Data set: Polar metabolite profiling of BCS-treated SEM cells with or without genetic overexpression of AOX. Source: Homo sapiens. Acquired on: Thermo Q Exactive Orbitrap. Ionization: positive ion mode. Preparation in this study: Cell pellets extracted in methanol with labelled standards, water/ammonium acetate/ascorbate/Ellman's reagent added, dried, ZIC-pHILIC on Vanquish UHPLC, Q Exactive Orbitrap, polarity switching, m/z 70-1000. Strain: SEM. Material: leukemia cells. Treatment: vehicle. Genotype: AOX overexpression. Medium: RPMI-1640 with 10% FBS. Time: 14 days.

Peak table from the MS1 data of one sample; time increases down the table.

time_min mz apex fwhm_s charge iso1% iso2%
18.35 162.929 6.2e4 13 - - -
18.35 182.165 6.1e4 17 - - -
18.35 172.096 5.4e4 101 - - -
18.35 287.221 5.4e4 103 - - -
18.37 140.971 2.6e5 14 - - -
18.37 652.762 1.3e5 11 - - -
18.37 237.169 1.1e5 105 - - -
18.37 141.138 9.8e4 101 - - -
18.37 648.816 9.3e4 11 - - -
18.37 363.170 9.0e4 111 - - -
18.37 393.289 8.4e4 100 - - -
18.37 279.179 6.7e4 9 - - -
18.37 139.075 5.6e4 101 - - -
18.37 183.101 5.0e4 104 - - -
18.37 378.903 4.8e4 6 - - -
18.37 203.222 3.8e4 56 - - -
18.40 568.780 3.5e5 11 - - -
18.40 153.091 7.9e4 105 - - -
18.40 80.049 5.7e4 98 - - -
18.40 758.720 5.4e4 6 - - -
18.40 664.786 5.0e4 12 - - -
18.40 71.085 4.4e4 98 - - -
18.40 838.757 4.0e4 6 - - -
18.40 715.791 3.7e4 8 - - -
18.40 159.112 3.5e4 100 - - -
18.42 462.818 5.2e5 11 - - -
18.42 502.811 3.6e5 11 - - -
18.42 418.854 2.8e5 12 - - -
18.42 440.836 2.1e5 11 - - -
18.42 312.891 1.6e5 14 - - -
18.42 674.740 1.6e5 11 - - -
18.42 630.779 1.4e5 9 - - -
18.42 608.774 1.4e5 9 - - -
18.42 608.800 1.4e5 11 - - -
18.42 330.875 1.4e5 14 - - -
18.42 546.802 1.3e5 9 - - -
18.42 524.818 1.3e5 11 - - -
18.42 670.799 1.2e5 11 - - -
18.42 586.818 1.1e5 9 - - -
18.42 692.777 1.0e5 11 - - -
